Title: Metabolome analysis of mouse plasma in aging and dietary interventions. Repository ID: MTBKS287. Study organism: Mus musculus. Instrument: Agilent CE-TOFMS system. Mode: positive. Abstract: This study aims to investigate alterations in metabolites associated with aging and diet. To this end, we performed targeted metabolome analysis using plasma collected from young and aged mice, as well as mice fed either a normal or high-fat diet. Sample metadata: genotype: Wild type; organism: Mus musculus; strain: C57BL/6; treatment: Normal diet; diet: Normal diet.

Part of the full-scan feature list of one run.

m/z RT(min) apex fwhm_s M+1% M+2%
257.148 18.74 9.6e3 7 - -
140.071 18.74 7.0e3 8 - -
66.160 18.75 1.3e4 15 - -
116.997 18.75 5.5e3 15 - -
274.163 18.76 5.9e3 8 - -
135.002 18.76 5.6e3 12 - -
97.171 18.78 8.6e3 29 - -
425.220 18.79 5.6e3 5 - -
125.039 18.80 3.0e3 129 - -
165.059 18.86 3.6e3 33 - -
67.026 18.86 3.2e3 6 - -
83.149 18.87 2.9e3 21 - -
297.245 18.87 2.8e3 7 - -
67.338 18.87 2.6e3 7 - -
116.986 18.89 4.6e3 16 - -
183.211 18.90 2.5e3 346 - -
66.394 18.93 5.9e3 11 - -
182.033 18.93 2.8e3 9 - -
66.230 18.94 7.8e3 5 - -
425.213 18.94 6.0e3 11 - -
66.643 18.94 4.4e3 6 - -
97.202 18.97 3.6e3 5 - -
66.361 18.99 6.3e3 7 - -
153.030 19.00 6.8e3 103 - -
164.984 19.00 2.9e3 11 - -
84.962 19.00 2.8e3 105 - -
425.220 19.05 6.5e3 23 - -
66.964 19.07 3.1e3 5 - -
51.106 19.08 2.6e3 39 - -
93.052 19.09 2.6e3 7 - -
116.996 19.13 5.5e3 3 - -
66.249 19.14 7.5e3 5 - -
66.615 19.14 4.5e3 5 - -
66.681 19.14 4.2e3 5 - -
162.990 19.14 3.6e3 11 - -
66.719 19.16 3.9e3 5 - -
165.004 19.17 2.6e3 20 - -
134.045 19.20 1.1e4 7 - -
65.968 19.20 9.1e3 9 - -
66.888 19.21 3.4e3 4 - -
67.021 19.21 3.2e3 9 - -
68.071 19.21 2.8e3 5 - -
144.104 19.23 7.6e3 7 11 -
107.069 19.23 3.8e3 8 - -
66.917 19.24 3.5e3 5 - -
297.245 19.27 2.7e3 19 - -
66.860 19.29 3.6e3 4 - -
68.072 19.30 2.7e3 11 - -
162.990 19.31 4.3e3 6 - -
66.804 19.33 3.7e3 10 - -
97.212 19.34 2.6e3 9 - -
66.230 19.35 8.6e3 7 - -
377.330 19.37 3.2e3 55 - -
135.002 19.38 5.2e3 7 - -
165.059 19.38 3.3e3 25 - -
83.149 19.38 2.8e3 19 - -
214.050 19.39 1.0e4 9 13 -
214.555 19.39 2.9e3 7 - -
427.100 19.40 5.1e3 9 - -
66.549 19.41 4.7e3 7 - -
66.724 19.41 4.1e3 7 - -
66.893 19.41 3.5e3 4 - -
162.995 19.41 3.5e3 7 - -
66.521 19.44 5.0e3 4 - -
385.291 19.44 2.7e3 16 - -
297.239 19.47 2.6e3 17 - -
66.347 19.49 6.7e3 5 - -
65.991 19.50 8.9e3 12 - -
67.276 19.51 2.7e3 6 - -
66.024 19.53 8.5e3 10 - -
134.997 19.53 4.7e3 11 - -
68.017 19.53 4.3e3 13 - -
67.223 19.53 3.1e3 5 - -
162.991 19.54 3.6e3 8 - -
107.069 19.56 3.8e3 6 - -
66.907 19.56 3.3e3 5 - -
66.253 19.58 7.6e3 9 - -
182.033 19.59 3.1e3 25 - -
83.149 19.59 2.9e3 6 - -
67.181 19.60 3.5e3 11 - -
162.995 19.61 3.5e3 4 - -
158.107 19.63 4.9e3 6 - -
116.986 19.63 4.4e3 16 - -
68.022 19.63 4.0e3 10 - -
117.010 19.63 2.9e3 16 - -
67.200 19.64 3.1e3 5 - -
66.319 19.67 6.7e3 7 - -
107.072 19.67 4.0e3 21 - -
425.220 19.68 6.5e3 23 - -
66.940 19.69 3.3e3 4 - -
66.568 19.73 4.9e3 5 - -
65.949 19.74 9.3e3 6 - -
66.672 19.75 4.2e3 7 - -
66.253 19.76 7.8e3 4 - -
66.832 19.77 3.5e3 4 - -
87.081 19.78 2.6e3 21 - -
197.229 19.79 2.5e3 153 - -
64.018 19.80 4.4e3 165 - -
135.002 19.81 7.0e3 19 - -
162.991 19.81 5.1e3 41 20 -
84.962 19.81 2.9e3 49 - -
385.291 19.83 2.5e3 23 - -
425.213 19.85 6.5e3 4 - -
107.073 19.85 3.5e3 5 - -
64.984 19.85 2.5e3 5 - -
66.182 19.86 1.2e4 10 - -
151.090 19.87 3.8e3 15 - -
297.245 19.87 2.6e3 13 - -
107.069 19.90 4.0e3 3 - -
66.785 19.90 3.8e3 5 - -
125.039 19.90 3.1e3 86 - -
97.171 19.93 7.5e3 55 - -
83.149 19.93 3.0e3 38 - -
67.238 19.94 2.8e3 7 - -
65.944 19.95 9.2e3 7 - -
65.991 19.95 9.0e3 4 - -
64.016 19.96 3.9e3 4 - -
66.559 19.97 4.8e3 3 - -
204.032 19.97 2.8e3 9 - -
66.898 19.98 3.4e3 4 - -
66.024 20.00 8.8e3 13 - -
425.213 20.01 6.0e3 10 - -
51.106 20.01 2.6e3 19 - -
66.681 20.03 4.3e3 7 - -
66.719 20.05 4.1e3 6 - -
107.073 20.05 3.6e3 35 - -
111.991 20.07 2.6e3 4 - -
134.997 20.08 5.9e3 27 - -
165.059 20.08 3.4e3 61 - -
165.004 20.08 2.8e3 5 - -
297.245 20.08 2.5e3 11 - -
425.220 20.10 6.5e3 10 - -
67.167 20.10 3.4e3 3 - -
205.080 20.10 2.7e3 9 - -
67.026 20.11 3.1e3 9 - -
65.934 20.13 9.7e3 5 - -
377.322 20.14 3.3e3 7 - -
457.347 20.14 2.6e3 7 - -
132.066 20.17 8.5e3 7 - -
66.945 20.18 3.3e3 7 - -
425.213 20.19 6.7e3 38 - -
116.986 20.19 5.6e3 17 - -
162.995 20.19 3.8e3 6 - -
135.002 20.20 5.3e3 27 - -
67.180 20.20 3.5e3 8 - -
67.162 20.23 3.2e3 5 - -
87.080 20.23 2.9e3 47 - -
117.011 20.24 2.5e3 4 - -
64.018 20.25 4.3e3 131 - -
97.203 20.27 2.5e3 9 - -
66.230 20.28 8.2e3 15 - -
68.021 20.28 4.0e3 55 - -
67.342 20.31 2.5e3 7 - -
385.291 20.34 2.7e3 20 - -
66.738 20.35 3.8e3 5 - -
297.239 20.36 2.9e3 33 - -
66.029 20.40 8.5e3 5 - -
307.086 20.41 5.4e3 8 - -
65.827 20.43 1.2e4 6 - -
51.106 20.44 2.5e3 23 - -
164.984 20.46 2.5e3 9 - -
116.997 20.48 5.5e3 7 - -
68.018 20.48 3.9e3 5 - -
134.997 20.49 4.5e3 6 - -
162.991 20.49 3.9e3 8 - -
65.939 20.51 9.8e3 8 - -
66.277 20.51 7.1e3 4 - -
66.818 20.51 3.6e3 5 - -
425.220 20.57 6.7e3 15 - -
66.870 20.57 3.4e3 7 - -
84.959 20.60 2.7e3 5 - -
457.346 20.60 2.5e3 9 - -
116.986 20.63 5.0e3 11 - -
66.997 20.63 3.0e3 7 - -
219.061 20.64 4.9e3 7 - -
51.106 20.70 2.8e3 6 - -
74.136 20.70 2.5e3 7 - -
135.002 20.71 6.6e3 29 - -
84.962 20.71 3.4e3 20 - -
162.991 20.73 4.2e3 16 - -
68.023 20.73 4.0e3 7 - -
97.211 20.77 2.5e3 4 - -
66.324 20.78 6.5e3 4 - -
66.714 20.80 4.1e3 6 - -
425.220 20.81 6.7e3 22 - -
66.888 20.81 3.4e3 6 - -
68.018 20.84 3.5e3 5 - -
65.939 20.87 9.8e3 5 - -
117.010 20.87 2.8e3 7 - -
151.090 20.93 4.1e3 16 - -
51.105 20.93 2.6e3 61 - -
116.996 20.96 5.6e3 5 - -
151.095 20.96 3.4e3 6 - -
74.136 20.96 2.6e3 7 - -
162.990 20.98 3.8e3 7 - -
297.239 20.98 2.9e3 13 - -
65.996 20.99 8.5e3 5 - -
68.998 20.99 5.4e3 143 - -
66.267 21.01 7.4e3 6 - -
68.018 21.03 4.0e3 5 - -
